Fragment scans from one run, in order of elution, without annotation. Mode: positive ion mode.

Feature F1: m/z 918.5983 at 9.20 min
154.082 (31), 224.165 (41), 226.951 (24), 234.149 (44), 260.127 (29), 264.160 (41), 278.132 (41), 377.242 (32), 392.206 (70), 393.201 (25), 395.250 (41), 396.258 (39), 490.290 (50), 505.282 (62), 519.314 (33), 632.387 (999), 633.390 (405), 634.342 (30), 634.388 (80), 635.404 (29), 844.529 (31), 918.601 (621)

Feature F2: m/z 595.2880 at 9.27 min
224.164 (268), 273.149 (88), 281.254 (91), 373.246 (81), 404.204 (83), 421.209 (114), 425.230 (78), 451.318 (76), 452.778 (78), 523.303 (79), 526.109 (95), 527.128 (90), 549.291 (179), 549.341 (90), 551.296 (81), 554.339 (93), 566.303 (119), 568.283 (98), 577.279 (124), 578.287 (95), 579.282 (88), 595.290 (999)

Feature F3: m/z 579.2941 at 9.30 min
149.100 (43), 226.955 (61), 253.171 (41), 421.255 (39), 449.241 (71), 461.237 (133), 462.223 (41), 463.225 (54), 478.279 (43), 498.378 (41), 514.479 (39), 515.247 (46), 533.244 (39), 533.292 (56), 551.261 (44), 561.287 (314), 562.293 (108), 563.286 (84), 563.340 (39), 577.295 (41), 577.384 (66), 579.295 (999)

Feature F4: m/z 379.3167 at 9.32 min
107.970 (62), 142.145 (78), 145.945 (53), 180.015 (54), 182.892 (67), 184.892 (53), 200.946 (50), 213.154 (56), 220.093 (49), 228.959 (61), 237.877 (64), 249.150 (56), 263.126 (66), 271.167 (61), 295.199 (61), 333.198 (71), 342.302 (49), 345.324 (66), 346.250 (60), 347.258 (64), 377.291 (64), 379.319 (999)

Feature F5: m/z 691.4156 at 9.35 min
184.886 (38), 216.098 (30), 219.168 (35), 261.063 (37), 279.116 (30), 326.676 (41), 334.274 (32), 345.146 (37), 374.401 (39), 379.318 (33), 416.862 (34), 417.038 (32), 439.228 (31), 458.208 (29), 464.796 (29), 502.912 (35), 524.792 (32), 631.825 (30), 645.248 (35), 688.279 (43), 689.264 (50), 691.418 (999)

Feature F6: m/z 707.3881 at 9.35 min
158.960 (78), 158.987 (68), 184.891 (70), 265.115 (54), 331.206 (61), 346.157 (56), 348.196 (61), 350.320 (48), 352.906 (50), 353.120 (67), 362.929 (61), 364.167 (50), 379.328 (55), 388.813 (50), 438.136 (50), 475.125 (49), 494.547 (49), 618.375 (48), 665.239 (48), 705.288 (100), 705.472 (109), 707.389 (999)

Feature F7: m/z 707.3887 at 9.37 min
144.074 (88), 175.161 (115), 216.915 (83), 220.932 (88), 226.957 (83), 227.957 (111), 339.098 (102), 353.254 (119), 353.306 (92), 409.317 (85), 416.294 (88), 448.735 (90), 454.266 (104), 466.534 (144), 494.568 (88), 505.875 (83), 580.306 (106), 663.458 (96), 703.297 (148), 704.276 (100), 705.478 (154), 707.391 (999)

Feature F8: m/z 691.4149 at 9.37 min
154.965 (102), 200.957 (76), 226.953 (96), 265.121 (82), 332.239 (76), 336.128 (92), 358.834 (100), 368.318 (94), 380.314 (84), 381.314 (115), 424.857 (76), 495.569 (80), 521.309 (76), 525.808 (76), 621.417 (88), 624.367 (82), 629.221 (92), 652.309 (90), 673.637 (78), 677.476 (78), 689.419 (84), 691.418 (999)

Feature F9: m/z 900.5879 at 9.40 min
210.150 (149), 224.166 (164), 264.150 (102), 354.767 (77), 355.254 (76), 363.202 (129), 377.209 (113), 378.184 (97), 395.250 (246), 402.262 (97), 505.285 (135), 606.362 (101), 618.372 (999), 619.373 (307), 620.382 (113), 632.388 (599), 633.387 (175), 634.388 (127), 802.497 (101), 827.807 (76), 898.575 (83), 900.587 (152)

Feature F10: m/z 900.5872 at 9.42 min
158.968 (162), 170.120 (98), 210.147 (164), 211.052 (111), 211.165 (96), 224.169 (154), 225.168 (103), 226.951 (132), 246.156 (120), 487.715 (98), 490.289 (192), 505.285 (282), 587.523 (94), 618.373 (875), 619.373 (350), 620.369 (119), 632.390 (999), 633.389 (395), 633.507 (98), 833.722 (100), 839.779 (96), 900.586 (269)

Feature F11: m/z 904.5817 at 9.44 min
142.083 (72), 224.171 (72), 226.952 (146), 242.178 (89), 250.109 (69), 308.193 (72), 377.204 (82), 395.268 (72), 520.315 (90), 549.334 (107), 618.373 (999), 619.371 (394), 620.378 (98), 632.389 (302), 633.385 (170), 664.433 (69), 702.849 (75), 744.749 (73), 900.588 (89), 901.609 (98), 902.606 (104), 904.589 (473)

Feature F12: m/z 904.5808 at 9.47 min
206.122 (106), 226.952 (137), 395.253 (141), 438.799 (99), 549.343 (142), 594.663 (104), 618.370 (999), 619.372 (365), 620.373 (166), 632.381 (321), 633.393 (241), 633.487 (100), 634.393 (215), 634.869 (108), 706.500 (104), 748.496 (99), 802.486 (124), 816.161 (104), 835.435 (102), 901.590 (146), 902.604 (175), 904.583 (592)

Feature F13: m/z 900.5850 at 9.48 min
96.045 (110), 213.177 (101), 224.162 (174), 225.173 (123), 242.922 (97), 252.159 (112), 268.160 (101), 358.959 (119), 378.194 (97), 505.295 (205), 506.291 (125), 518.365 (108), 564.229 (97), 597.919 (97), 618.377 (999), 619.373 (330), 632.390 (297), 633.391 (154), 634.393 (128), 865.810 (112), 897.592 (125), 900.595 (101)

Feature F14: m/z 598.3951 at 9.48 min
158.962 (110), 162.104 (76), 207.107 (73), 224.162 (89), 248.052 (101), 294.936 (80), 306.190 (92), 311.251 (82), 326.212 (94), 339.131 (94), 420.908 (80), 448.255 (84), 496.279 (80), 552.308 (82), 555.259 (89), 558.559 (116), 583.759 (69), 587.390 (89), 595.383 (73), 595.927 (167), 596.405 (76), 598.399 (999)

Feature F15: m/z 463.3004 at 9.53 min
62.036 (24), 134.095 (19), 135.064 (19), 158.960 (31), 165.085 (22), 197.080 (20), 214.250 (21), 219.091 (21), 226.947 (20), 273.120 (23), 335.271 (22), 351.186 (20), 352.797 (19), 370.310 (21), 387.416 (21), 388.400 (21), 393.220 (20), 394.432 (25), 430.280 (20), 447.327 (20), 461.228 (19), 463.302 (999)

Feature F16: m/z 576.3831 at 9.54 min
55.949 (101), 130.037 (88), 158.964 (101), 262.899 (101), 276.972 (116), 304.892 (90), 374.874 (126), 439.257 (113), 442.860 (96), 446.242 (193), 460.218 (94), 535.767 (92), 536.596 (94), 555.421 (90), 558.935 (94), 561.281 (327), 562.270 (175), 565.907 (92), 573.404 (173), 573.512 (96), 574.374 (96), 576.386 (999)

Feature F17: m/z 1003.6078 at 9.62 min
158.961 (52), 226.949 (90), 495.401 (60), 522.591 (54), 526.178 (52), 537.289 (64), 542.663 (49), 627.263 (104), 637.189 (52), 645.258 (52), 653.311 (55), 659.093 (51), 659.284 (999), 660.282 (579), 661.288 (148), 671.237 (58), 675.286 (51), 764.859 (55), 875.323 (55), 907.163 (54), 965.041 (57), 1003.604 (62)

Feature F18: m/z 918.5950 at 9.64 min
151.031 (276), 191.138 (202), 226.953 (400), 250.100 (211), 277.924 (211), 342.895 (211), 372.909 (202), 392.243 (245), 490.290 (207), 522.592 (314), 593.843 (237), 600.262 (250), 618.372 (999), 619.381 (362), 632.386 (792), 632.444 (314), 633.381 (233), 633.423 (353), 677.976 (284), 746.505 (215), 789.979 (250), 916.624 (331)

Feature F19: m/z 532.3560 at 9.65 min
124.992 (69), 187.905 (54), 216.915 (54), 226.953 (91), 250.169 (63), 252.197 (54), 253.285 (59), 261.115 (65), 263.151 (56), 265.176 (62), 278.907 (54), 320.194 (56), 329.177 (54), 398.909 (54), 408.791 (54), 453.781 (59), 487.381 (59), 518.206 (56), 521.864 (60), 530.368 (97), 530.523 (87), 532.357 (999)

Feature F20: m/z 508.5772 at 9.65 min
158.959 (94), 226.109 (85), 242.296 (81), 256.267 (74), 284.301 (83), 325.041 (85), 343.828 (75), 351.804 (68), 357.095 (83), 380.254 (92), 392.361 (75), 399.752 (104), 403.349 (87), 439.157 (83), 450.242 (83), 460.836 (79), 474.366 (85), 488.286 (70), 489.968 (75), 501.805 (85), 505.353 (143), 508.576 (999)

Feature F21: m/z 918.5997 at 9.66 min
226.951 (349), 242.175 (171), 278.132 (305), 315.217 (175), 340.863 (171), 363.186 (279), 456.841 (163), 565.958 (219), 597.092 (163), 604.358 (267), 618.237 (163), 618.367 (620), 619.376 (382), 632.389 (999), 633.400 (661), 634.399 (204), 647.829 (175), 659.289 (171), 830.180 (167), 852.812 (219), 916.637 (230), 918.606 (520)

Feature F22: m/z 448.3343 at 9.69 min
135.120 (62), 158.965 (42), 173.986 (42), 178.978 (39), 188.981 (50), 194.138 (58), 215.952 (51), 229.010 (45), 235.134 (59), 245.114 (56), 248.927 (40), 252.055 (48), 341.242 (79), 363.248 (54), 366.334 (550), 367.344 (116), 368.334 (42), 368.375 (100), 409.190 (49), 443.879 (45), 445.360 (42), 448.340 (999)

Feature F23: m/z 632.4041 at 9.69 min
158.966 (207), 184.080 (97), 226.950 (184), 266.141 (190), 288.923 (108), 335.213 (121), 362.925 (222), 407.217 (138), 430.913 (125), 486.201 (133), 486.248 (99), 499.202 (133), 502.872 (106), 513.219 (112), 531.230 (184), 545.249 (131), 549.284 (163), 559.269 (999), 586.368 (123), 587.261 (375), 605.286 (138), 619.290 (370)

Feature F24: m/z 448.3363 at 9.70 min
102.090 (23), 143.086 (19), 170.122 (19), 243.944 (29), 315.235 (18), 334.302 (22), 341.232 (33), 345.317 (19), 365.726 (18), 366.072 (21), 366.337 (493), 367.342 (155), 368.341 (18), 369.234 (22), 382.310 (21), 391.069 (22), 396.286 (21), 416.258 (18), 422.408 (19), 445.260 (24), 446.399 (21), 448.340 (999)

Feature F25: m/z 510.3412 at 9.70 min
141.089 (68), 224.884 (76), 230.875 (71), 305.783 (80), 306.891 (71), 327.209 (86), 329.235 (64), 330.330 (75), 348.312 (78), 370.009 (64), 377.287 (63), 378.816 (66), 380.278 (71), 392.330 (66), 394.908 (68), 397.233 (64), 448.795 (83), 464.505 (75), 490.572 (69), 499.349 (71), 508.582 (515), 510.342 (999)

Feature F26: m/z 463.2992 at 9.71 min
114.057 (135), 145.024 (107), 190.992 (110), 201.031 (110), 222.972 (110), 239.054 (107), 245.064 (124), 246.146 (113), 308.273 (107), 323.737 (115), 351.166 (152), 361.191 (110), 397.236 (107), 400.243 (152), 434.847 (113), 437.932 (141), 438.203 (124), 443.339 (118), 460.003 (104), 461.178 (127), 461.362 (141), 463.301 (999)

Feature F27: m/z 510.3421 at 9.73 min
184.886 (57), 222.105 (51), 255.034 (60), 266.065 (72), 270.312 (57), 285.799 (52), 288.923 (56), 300.706 (71), 311.015 (59), 330.128 (80), 333.201 (56), 373.716 (71), 441.216 (56), 468.554 (52), 471.808 (78), 472.357 (57), 499.856 (72), 506.605 (78), 507.430 (57), 508.387 (67), 508.583 (999), 510.343 (475)

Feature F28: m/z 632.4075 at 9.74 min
151.077 (195), 158.962 (383), 226.948 (213), 304.122 (202), 362.921 (351), 414.866 (227), 430.913 (202), 459.220 (351), 473.233 (198), 486.202 (216), 499.214 (230), 500.224 (322), 513.226 (213), 531.236 (198), 545.370 (227), 549.284 (276), 559.267 (999), 587.263 (563), 618.885 (216), 619.289 (659), 630.400 (227), 632.411 (397)

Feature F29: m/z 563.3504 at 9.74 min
133.064 (176), 151.078 (97), 179.072 (194), 182.133 (68), 188.139 (88), 197.083 (200), 219.066 (68), 226.953 (74), 229.118 (80), 339.102 (71), 362.926 (225), 380.207 (68), 391.206 (142), 414.290 (79), 428.289 (74), 430.924 (99), 467.534 (76), 519.217 (74), 560.397 (258), 561.289 (76), 561.394 (190), 563.354 (999)

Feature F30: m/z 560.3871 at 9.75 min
133.063 (165), 151.074 (356), 151.095 (173), 162.063 (220), 179.070 (518), 197.082 (422), 239.094 (184), 279.078 (165), 336.143 (169), 357.144 (202), 391.220 (195), 423.328 (165), 448.264 (279), 449.267 (162), 451.231 (371), 501.382 (176), 503.335 (231), 513.766 (158), 557.430 (176), 558.373 (433), 558.453 (176), 560.393 (999)

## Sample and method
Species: Cyanobacteria
Acquired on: maXis
Preparation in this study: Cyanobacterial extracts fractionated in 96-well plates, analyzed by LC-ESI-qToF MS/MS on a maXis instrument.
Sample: method: LC-ESI-qToF MS/MS, maXis
Title: Cyanobacteria
